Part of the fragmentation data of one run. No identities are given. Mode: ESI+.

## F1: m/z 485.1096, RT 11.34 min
M/Z,Height
135.0014,6
175.9554,5
271.1999,4
287.9970,6
294.1494,5
319.2104,4
322.7904,8
327.1747,5
332.9416,6
341.8944,5
345.3217,4
367.2882,5
370.4034,7
382.2090,6
397.2841,4
398.2685,5
418.8798,6
421.8626,6
451.3001,6
475.0311,4
478.8734,4
482.5343,6
483.2909,6
483.3478,5
483.4003,8
485.1081,100

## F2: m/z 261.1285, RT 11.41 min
M/Z,Height
50.9253,5
160.9865,10
203.1355,7
204.9631,9
215.9275,10
222.1838,7
238.9563,9
259.0867,5
261.1300,100

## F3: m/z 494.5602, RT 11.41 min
M/Z,Height
156.8893,5
161.9602,6
162.0666,4
188.9208,5
208.9859,6
213.9376,7
242.2872,6
243.8512,6
257.8836,4
277.7875,7
284.0318,5
294.8800,6
325.9874,7
342.1333,6
360.8891,5
386.8763,5
396.1183,3
400.9017,6
409.8614,5
414.2812,6
414.7715,5
429.1862,4
433.1328,5
448.8128,5
464.0339,5
466.9667,7
491.4229,5
494.5644,100

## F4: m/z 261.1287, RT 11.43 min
M/Z,Height
136.9298,11
184.9563,7
186.9238,10
222.1774,8
259.2021,9
259.2886,6
261.1290,100

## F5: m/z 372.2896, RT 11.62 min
M/Z,Height
101.9532,8
174.9430,8
183.1150,7
203.0672,9
203.9075,7
217.9091,6
220.9368,8
230.0243,7
236.8782,7
260.9353,7
261.9941,4
268.2994,11
269.3087,6
271.2391,6
273.8709,10
283.2476,5
285.9398,8
290.9495,6
291.9450,5
295.9303,7
309.2477,6
313.2257,8
326.2865,7
327.0557,8
327.9958,6
328.9877,9
329.2458,8
330.0788,9
331.1862,6
338.0046,7
345.6507,8
348.0080,8
355.2547,15
362.7594,6
370.2633,5
372.2929,100

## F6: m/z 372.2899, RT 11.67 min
M/Z,Height
101.9531,8
107.9613,7
136.9298,6
145.0320,6
173.0580,6
249.0753,9
252.9441,6
265.9420,8
268.2982,10
270.2173,9
288.9161,8
290.8472,6
292.2986,7
292.9353,7
304.7145,6
309.9199,8
312.2718,5
313.1763,6
319.2493,8
324.3689,6
326.2802,9
327.9596,9
330.1980,7
331.1788,6
333.9407,6
339.0298,8
339.2057,8
353.2213,5
355.2700,9
356.2651,6
369.9359,7
370.2881,8
372.2920,100

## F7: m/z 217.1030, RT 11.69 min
M/Z,Height
128.9542,9
130.0663,18
131.0783,12
133.9282,10
181.0524,9
193.0768,14
213.1408,11
214.0568,10
217.1049,100

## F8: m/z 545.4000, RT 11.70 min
M/Z,Height
135.0004,16
204.9233,9
218.9915,17
224.9155,13
227.2047,18
233.0769,12
244.9153,19
252.8176,16
262.9323,9
298.9267,16
344.9665,8
352.3168,12
363.9316,15
381.0463,9
421.4332,10
427.9791,18
439.2805,17
454.3532,13
456.2260,10
461.2155,12
475.8900,11
477.3282,10
479.2520,18
489.5718,18
502.2425,11
502.7600,19
505.2755,7
507.2414,15
508.7306,15
521.7589,15
529.3922,10
545.4030,100

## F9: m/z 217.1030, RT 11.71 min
M/Z,Height
128.0044,9
128.9903,5
162.0818,11
176.9651,4
177.0021,9
186.0649,7
192.9689,11
198.9391,9
201.0641,6
205.1327,9
214.7797,4
217.1049,100

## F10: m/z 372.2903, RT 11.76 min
M/Z,Height
115.0235,16
159.0807,13
177.0710,10
197.9746,8
199.1890,12
230.1902,11
238.9286,11
264.2699,10
265.2155,12
268.3035,31
269.8215,11
270.1355,11
285.0087,9
304.9508,11
309.2195,10
311.2181,9
318.7906,9
321.1795,11
326.2875,7
329.2402,9
331.2113,10
335.9950,7
338.9968,13
346.4169,7
347.7517,9
347.9224,16
348.3123,8
348.8548,9
355.2815,16
356.2763,5
365.7981,12
369.2625,9
372.2915,100

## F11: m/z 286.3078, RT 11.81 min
M/Z,Height
107.0864,6
117.0732,6
119.0888,8
130.0255,7
132.0874,7
133.0636,4
133.1004,4
135.0014,7
135.0798,16
137.9541,6
138.1389,6
149.0283,6
157.0640,7
157.0989,6
170.1122,8
171.1131,6
185.1326,6
189.8686,6
198.9168,5
200.9993,6
201.1433,5
201.1658,5
213.1293,7
214.1620,5
215.1797,5
225.1664,6
230.1965,4
231.1758,4
243.1185,5
243.2112,6
248.9153,5
261.8943,5
269.3022,5
284.3008,5
284.3373,4
286.3103,100

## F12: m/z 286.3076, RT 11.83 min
M/Z,Height
107.9738,8
119.0844,7
135.0798,8
136.0858,7
142.0800,9
145.0967,7
147.0789,8
147.1151,7
170.1096,6
171.1104,7
174.9377,9
189.1316,9
203.1466,6
210.2193,9
225.2291,6
228.1673,9
229.1106,6
229.1619,8
231.1728,7
234.0716,6
242.9975,7
243.2271,7
258.1107,8
261.2376,5
266.9430,8
267.8931,9
268.3037,8
269.2350,8
284.2936,5
286.3101,100

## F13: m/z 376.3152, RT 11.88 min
M/Z,Height
128.8954,10
184.0776,5
196.1224,8
213.0100,6
222.1838,11
234.9553,5
238.9594,7
242.0148,14
251.9101,11
268.2937,7
284.2364,10
306.1057,11
317.8710,7
319.1923,10
326.7209,13
332.1682,8
345.1919,7
351.9059,7
358.2625,9
358.7373,11
366.7846,10
372.9161,5
373.2697,8
373.4582,6
374.1662,5
374.2868,18
376.3179,100

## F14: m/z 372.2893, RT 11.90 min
M/Z,Height
97.1205,4
101.0393,4
105.9893,3
115.0982,4
116.0546,5
116.0696,3
147.0136,3
148.1233,3
149.1302,3
154.9385,4
163.1427,3
176.1506,3
205.1940,3
214.1589,3
217.2045,3
242.9012,4
268.3009,14
269.3024,5
280.2943,7
284.9247,3
297.9948,4
304.9890,3
317.9916,3
326.2860,5
329.2396,4
329.9991,4
334.7158,4
338.7257,5
339.9824,4
350.8986,3
353.9510,3
355.2664,6
356.2650,3
357.2650,4
370.3547,3
372.2910,100

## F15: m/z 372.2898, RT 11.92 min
M/Z,Height
105.0673,6
106.0304,6
110.0935,5
116.0504,5
121.0099,5
124.1179,5
133.0751,5
136.1136,5
175.1431,5
187.1443,4
197.0936,4
201.1630,7
220.9131,6
234.9280,5
238.9042,4
243.1961,6
258.2227,4
268.2990,11
269.9394,4
283.2476,4
284.2500,7
287.9631,6
297.9950,5
308.1009,6
311.9485,5
327.2861,6
328.2805,4
329.2282,6
337.2404,5
355.2708,10
356.2713,5
366.1524,4
370.2629,5
370.3510,5
370.3994,5
372.2932,100

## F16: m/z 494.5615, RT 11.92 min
M/Z,Height
151.1324,7
163.0360,7
180.9293,6
217.1020,5
225.0440,6
227.2047,4
242.2900,10
264.1051,6
270.3078,7
282.2036,6
290.9088,7
310.1128,4
321.9113,5
322.9047,4
334.8908,6
347.8633,4
355.2780,6
357.9501,4
359.8806,4
366.8839,5
384.9413,6
397.8315,4
401.8071,6
403.1446,4
405.0369,6
415.2136,7
425.9067,5
429.3102,4
429.8588,5
447.2208,5
449.8804,7
450.8223,4
476.8197,4
491.4012,4
492.8095,4
494.5652,100

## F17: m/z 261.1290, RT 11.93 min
M/Z,Height
116.9698,5
128.0586,5
133.0958,5
142.9757,6
146.0982,4
180.9427,4
203.0388,6
203.1409,4
214.8849,4
217.8974,3
221.8844,6
227.0968,6
231.1425,6
236.8200,5
249.1288,6
259.0869,11
259.2802,5
261.1323,100

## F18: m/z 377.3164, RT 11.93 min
M/Z,Height
121.0602,65
169.0134,100
184.0777,64
185.0944,76
222.2433,32
240.1208,53
244.9590,43
250.9478,59
270.8852,57
277.8906,46
293.9411,54
295.1879,55
308.8909,74
309.9832,66
321.2867,91
337.8839,55
337.9315,57
374.7287,34
375.2143,100

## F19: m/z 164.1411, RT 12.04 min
M/Z,Height
117.9643,12
120.0839,14
121.0909,10
122.0235,4
134.0938,19
134.8974,6
135.0777,4
135.1035,23
136.1071,10
145.9299,9
148.1100,20
149.1196,21
156.8870,7
162.1048,9
162.1250,8
164.1416,100

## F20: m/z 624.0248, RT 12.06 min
M/Z,Height
455.9862,5
475.9937,7
477.9886,6
540.0076,12
558.0182,4
622.0281,100

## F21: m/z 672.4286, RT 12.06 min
M/Z,Height
133.0981,12
135.0083,15
158.9628,14
177.1108,12
244.0876,13
246.9160,18
252.8714,10
268.9982,14
274.9160,11
294.2791,13
296.9206,12
319.2174,17
348.1873,14
350.8839,13
362.2441,14
365.1134,14
386.9274,17
399.8666,12
413.2815,11
424.9174,17
529.8961,13
535.4678,12
543.2560,15
564.8130,13
577.5220,11
587.8555,11
589.4442,12
603.7697,11
605.0027,11
614.4529,11
626.7484,14
630.7557,13
656.8568,12
669.2946,10
670.4948,16
672.4363,100

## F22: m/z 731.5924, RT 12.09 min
M/Z,Height
97.1049,8
107.9676,7
134.9991,9
184.0732,100
185.0785,9
259.0101,7
302.9248,7
307.2806,7
350.9362,8
351.2905,12
396.9192,8
407.8055,6
414.7844,8
423.8106,8
444.2922,10
444.8041,7
516.7571,8
537.7732,6
553.4625,7
589.4250,10
589.5566,25
590.6723,7
591.5718,17
592.5753,17
593.5829,6
613.4323,7
620.8336,8
666.6714,9
667.6379,7
684.4553,11
688.8203,8
690.9060,8
693.1835,8
728.4557,7
729.3746,8
729.5358,9

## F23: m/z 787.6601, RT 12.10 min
M/Z,Height
98.9849,10
124.9962,8
180.9588,12
184.0732,100
184.1102,8
193.1240,8
206.8854,12
218.0209,9
228.1357,8
275.0382,9
339.2243,9
339.8661,9
354.2997,9
365.1288,10
437.2684,10
488.8194,8
500.3313,6
502.9255,7
504.2654,7
586.5729,12
602.8362,7
602.9144,8
603.5279,7
605.5355,8
635.4030,9
638.7938,6
650.7098,6
650.8621,8
703.8137,7
715.8287,9
718.8137,10
739.4657,8
751.5781,9
784.5874,8
785.6585,8
787.6646,22

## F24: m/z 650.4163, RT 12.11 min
M/Z,Height
124.9984,8
150.9980,6
171.0767,8
200.9656,10
221.1944,6
240.2382,9
264.2671,10
278.8903,10
282.2706,5
285.2477,9
299.2023,6
311.2601,8
315.2829,10
327.2216,8
337.9830,6
353.2741,6
354.3750,7
360.3189,7
382.3337,8
407.8659,8
423.8149,5
447.1621,9
456.8558,8
476.7940,7
507.4750,9
564.8892,5
584.2521,5
585.8406,9
586.7515,7
598.9726,6
601.8205,8
632.6302,7
646.8422,5
647.4338,5
648.4374,8
650.4237,100

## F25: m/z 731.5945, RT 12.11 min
M/Z,Height
98.1038,12
104.1047,7
107.9615,11
113.1339,11
125.0073,10
173.0791,14
184.0740,100
185.0776,11
214.9638,8
265.2548,11
310.3093,7
314.1707,10
331.0307,13
336.8278,10
354.7382,7
362.9455,12
419.1855,8
419.2833,7
425.3363,8
479.8714,8
537.9396,10
543.8317,9
567.8209,8
587.9814,10
588.5427,8
589.5494,15
590.5571,7
590.5855,10
591.5731,17
649.8117,9
658.0871,7
676.2535,9
683.5447,10
720.2821,7
728.5849,8
731.6000,29

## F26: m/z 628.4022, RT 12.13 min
M/Z,Height
117.0905,5
135.0084,7
195.0343,7
226.9469,6
253.1502,7
265.9651,5
292.1493,8
292.8198,9
311.2355,5
315.9971,5
339.2461,9
340.3580,6
340.9420,5
341.2141,7
341.2471,7
342.8667,5
345.1294,6
422.8771,6
424.9026,7
453.8320,7
536.9244,5
561.8752,6
564.4067,6
568.8030,6
588.5220,8
617.9263,7
622.8139,7
623.7132,5
624.5286,6
625.3545,5
625.4233,5
625.9297,7
625.9867,5
626.2905,5
626.5146,6
628.4058,100

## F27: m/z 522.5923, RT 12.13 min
M/Z,Height
135.0038,13
195.1066,10
199.9033,11
236.1927,14
239.1812,7
270.3190,19
280.8413,8
304.9025,7
320.9516,8
339.1988,10
347.8969,10
371.2466,10
386.9159,9
429.1703,10
436.2786,11
463.0233,12
480.3161,11
481.2805,8
496.3329,10
519.1986,6
520.4964,10
520.5736,11
522.5948,100

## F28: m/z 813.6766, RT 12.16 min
M/Z,Height
125.0013,5
184.0727,100
185.0753,6
810.5972,6
811.6727,7
813.6753,19

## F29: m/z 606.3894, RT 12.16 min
M/Z,Height
125.1319,9
197.9776,10
236.9273,8
238.0652,7
264.9565,7
291.8975,6
320.2709,6
322.2507,9
325.2156,9
337.1747,6
352.8589,6
354.2622,6
383.9775,8
394.1564,5
396.7487,7
420.8944,5
426.9219,7
437.2684,9
466.8682,5
470.8026,5
483.2734,10
506.8249,7
507.7797,6
522.8691,7
560.7812,5
563.4282,7
580.8026,8
588.9951,5
591.5820,5
592.3712,7
592.5699,8
597.6580,5
603.4142,7
603.9313,5
604.4141,13
606.3965,100

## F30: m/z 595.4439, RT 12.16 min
M/Z,Height
104.9837,5
135.0032,6
166.0869,18
225.1005,9
236.9273,6
305.1666,4
306.7923,4
306.9562,5
309.1464,4
309.2193,100
309.3143,6
310.2253,26
311.2324,9
312.2369,10
320.8909,5
322.2507,6
325.1761,5
327.2263,18
328.2310,5
329.2514,5
375.9125,5
376.9126,6
399.7632,7
400.9459,6
418.3138,6
428.8857,6
436.9064,8
480.8701,4
487.8606,6
514.9128,4
531.1615,5
539.2603,6
559.7119,7
566.9437,8
571.9827,6
593.4955,6

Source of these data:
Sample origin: Actinomyces meyeri
Acquired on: maXis
Material: biofilm extract
Data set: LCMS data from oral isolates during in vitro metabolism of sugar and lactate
